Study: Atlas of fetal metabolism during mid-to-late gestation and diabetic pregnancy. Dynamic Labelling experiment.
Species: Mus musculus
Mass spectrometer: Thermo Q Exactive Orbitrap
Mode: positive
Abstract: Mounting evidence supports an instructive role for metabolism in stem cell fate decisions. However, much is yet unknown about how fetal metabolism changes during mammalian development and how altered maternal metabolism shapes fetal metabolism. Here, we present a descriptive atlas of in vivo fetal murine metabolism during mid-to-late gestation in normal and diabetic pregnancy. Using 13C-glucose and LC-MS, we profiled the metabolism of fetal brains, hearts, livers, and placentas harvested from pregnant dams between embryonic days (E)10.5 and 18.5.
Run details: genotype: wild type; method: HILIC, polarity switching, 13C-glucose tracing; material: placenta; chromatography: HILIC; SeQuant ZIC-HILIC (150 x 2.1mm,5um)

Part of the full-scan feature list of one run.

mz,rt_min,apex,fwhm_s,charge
185.153,23.10,7.5e3,29,-
126.055,23.10,7.1e3,42,-
185.117,23.10,6.2e3,62,-
95.086,23.15,9.2e4,39,-
228.232,23.15,7.7e4,13,-
210.185,23.15,7.1e4,16,-
200.201,23.15,7.0e4,13,-
172.169,23.15,6.2e4,13,-
112.108,23.15,3.7e4,13,-
284.294,23.15,3.6e4,10,-
220.169,23.15,3.5e4,13,-
125.071,23.15,3.2e4,19,-
222.185,23.15,3.2e4,13,-
249.196,23.15,3.1e4,13,-
280.169,23.15,3.1e4,13,-
144.138,23.15,2.7e4,16,-
169.133,23.15,2.3e4,23,-
225.196,23.15,2.0e4,16,-
113.071,23.15,1.9e4,32,-
178.122,23.15,1.8e4,26,-
166.123,23.15,1.8e4,19,-
227.211,23.15,1.7e4,23,-
209.060,23.15,1.7e4,16,-
113.109,23.15,1.6e4,16,-
112.107,23.15,1.5e4,23,-
151.086,23.15,1.5e4,19,-
165.102,23.15,1.1e4,29,-
138.091,23.15,1.1e4,29,-
191.179,23.15,1.1e4,13,-
438.884,23.15,6.5e3,36,-
295.070,23.21,1.1e5,13,-
122.096,23.21,6.6e4,19,-
125.107,23.21,5.8e4,23,-
103.956,23.21,1.4e4,29,-
136.112,23.21,9.4e3,39,-
202.180,23.26,1.7e5,36,1
130.159,23.26,6.4e4,23,-
181.170,23.26,3.2e4,16,-
121.966,23.26,2.9e4,36,-
193.097,23.26,2.7e4,13,-
195.185,23.26,1.6e4,13,-
167.154,23.26,1.4e4,13,-
195.113,23.26,7.5e3,20,-
221.017,23.26,6.3e3,29,-
95.061,23.31,1.7e5,53,1
680.479,23.31,1.4e5,23,1
88.076,23.31,1.1e5,289,-
246.242,23.31,9.8e4,13,1
274.273,23.31,5.6e4,13,-
158.096,23.31,2.2e4,16,-
369.383,23.31,2.0e4,26,1
341.352,23.31,1.9e4,26,-
123.964,23.31,1.4e4,29,-
685.434,23.31,1.3e4,23,1
205.133,23.31,1.1e4,13,-
73.716,23.31,1.0e4,20,-
97.076,23.31,5.3e3,60,-
90.092,23.37,4.9e4,743,-
218.211,23.37,4.6e4,20,-
313.321,23.37,2.1e4,23,1
144.081,23.37,1.3e4,20,-
285.289,23.37,1.1e4,26,-
708.510,23.37,9.9e3,20,1
138.066,23.37,8.4e3,56,-
766.515,23.37,8.3e3,16,-
833.557,23.37,6.8e3,16,-
662.499,23.37,6.4e3,16,-
126.103,23.37,3.6e3,66,-
391.960,23.42,1.5e4,129,-
130.065,23.42,4.8e3,23,-
162.076,23.42,3.6e3,36,-
150.112,23.42,3.4e3,33,-
148.060,23.48,3.8e3,56,-
647.457,23.53,1.1e4,30,1
154.053,23.53,5.2e3,140,-
591.921,23.53,4.1e3,43,-
90.055,23.53,3.8e3,40,-
313.284,23.64,1.1e4,26,-
207.185,23.64,9.2e3,17,-
387.161,23.64,4.2e3,57,-
390.963,23.64,4.1e3,76,-
109.101,23.70,6.5e4,34,-
355.367,23.70,5.0e3,123,-
178.986,23.70,4.2e3,113,-
253.179,23.70,3.4e3,30,-
299.257,23.70,3.2e3,40,-
405.171,23.70,3.1e3,43,-
512.947,23.70,2.9e3,63,-
112.099,23.75,4.6e3,33,-
129.091,23.75,2.7e3,34,-
328.295,23.81,4.2e3,43,-
169.072,23.81,3.0e3,20,-
452.321,23.81,2.9e3,20,-
194.997,23.86,3.6e3,83,-
72.045,23.86,3.4e3,40,-
277.094,23.86,3.2e3,70,-
178.035,23.86,2.9e3,57,-
188.128,23.86,2.8e3,47,-
85.065,23.86,2.5e3,30,-
369.023,23.92,1.8e5,60,1
495.933,23.92,4.7e3,200,-
96.045,23.92,3.4e3,90,-
578.865,23.92,2.8e3,23,-
461.946,23.92,2.7e3,27,-
214.107,23.92,2.2e3,37,-
413.012,23.97,3.9e4,60,1
447.000,23.97,7.9e3,53,-
449.000,23.97,7.2e3,37,-
242.284,23.97,5.9e3,60,-
282.206,23.97,4.7e3,47,-
327.336,23.97,4.5e3,113,-
217.158,23.97,3.2e3,23,-
294.133,23.97,2.9e3,50,-
494.937,23.97,2.7e3,27,-
95.086,24.03,7.4e4,30,-
132.077,24.03,3.7e3,200,-
81.026,24.03,3.3e3,80,-
299.160,24.09,2.9e3,77,-
428.275,24.09,2.5e3,23,-
130.065,24.09,2.4e3,23,-
271.226,24.14,3.4e3,37,-
88.022,24.14,3.0e3,50,-
112.108,24.20,3.6e4,50,-
126.022,24.25,2.9e3,33,-
254.174,24.25,2.8e3,13,-
174.120,24.25,2.8e3,23,-
130.032,24.25,2.8e3,30,-
284.168,24.25,2.5e3,53,-
73.065,24.25,2.2e3,20,-
141.102,24.31,3.9e3,70,-
146.081,24.31,2.7e3,37,-
445.119,24.31,2.6e3,17,-
87.044,24.31,2.4e3,23,-
244.190,24.36,3.2e3,87,-
165.127,24.36,3.1e3,40,-
113.096,24.36,3.1e3,100,-
482.404,24.36,3.0e3,47,-
95.061,24.42,6.6e4,23,-
212.105,24.48,1.1e4,23,-
253.179,24.48,3.0e3,63,-
318.299,24.48,2.9e3,30,-
283.174,24.48,2.9e3,47,-
409.213,24.48,2.3e3,27,-
272.258,24.53,2.6e3,54,-
192.138,24.53,2.6e3,27,-
194.129,24.53,2.5e3,23,-
90.055,24.59,2.8e3,13,-
121.065,24.59,2.5e3,34,-
118.086,24.64,1.5e5,33,-
149.023,24.64,1.5e5,84,-
461.946,24.64,3.9e3,33,-
171.120,24.64,3.2e3,23,-
169.072,24.64,2.8e3,47,-
163.148,24.64,2.3e3,40,-
95.086,24.70,9.8e4,40,-
163.039,24.70,2.5e3,40,-
223.169,24.70,2.3e3,30,-
96.079,24.75,4.1e3,137,-
112.128,24.75,3.7e3,70,-
141.138,24.75,3.2e3,90,-
141.066,24.75,3.1e3,50,-
108.045,24.75,3.0e3,43,-
289.139,24.75,2.8e3,53,-
280.162,24.75,2.8e3,40,-
257.164,24.75,2.5e3,53,-
95.061,24.81,5.9e4,17,-
79.024,24.81,8.2e3,124,-
182.048,24.81,4.0e3,167,-
188.128,24.81,3.7e3,54,-
99.092,24.81,3.6e3,154,-
179.106,24.81,3.0e3,114,-
112.108,24.86,4.1e4,64,1
438.377,24.86,4.3e3,110,-
295.165,24.86,3.2e3,133,-
150.112,24.86,2.9e3,130,-
251.200,24.86,2.9e3,80,-
194.080,24.86,2.7e3,47,-
258.153,24.86,2.6e3,43,-
130.159,24.92,1.5e5,93,-
299.305,24.92,4.2e3,113,-
112.109,24.98,3.5e4,50,-
148.112,24.98,3.1e3,80,-
284.168,24.98,3.1e3,30,-
194.997,24.98,2.8e3,34,-
149.096,24.98,2.7e3,37,-
112.123,25.20,3.6e3,30,-
112.108,25.26,3.9e4,47,-
230.247,25.26,3.5e4,20,1
170.081,25.26,3.6e3,127,-
120.056,25.26,3.5e3,57,-
196.097,25.26,3.4e3,113,-
318.154,25.26,3.1e3,67,-
130.032,25.26,3.0e3,57,-
144.982,25.31,6.3e4,27,1
304.299,25.31,6.0e3,30,-
198.149,25.31,4.4e3,193,-
153.066,25.31,3.1e3,43,-
139.086,25.31,3.0e3,107,-
202.107,25.31,3.0e3,74,-
200.184,25.31,2.9e3,33,-
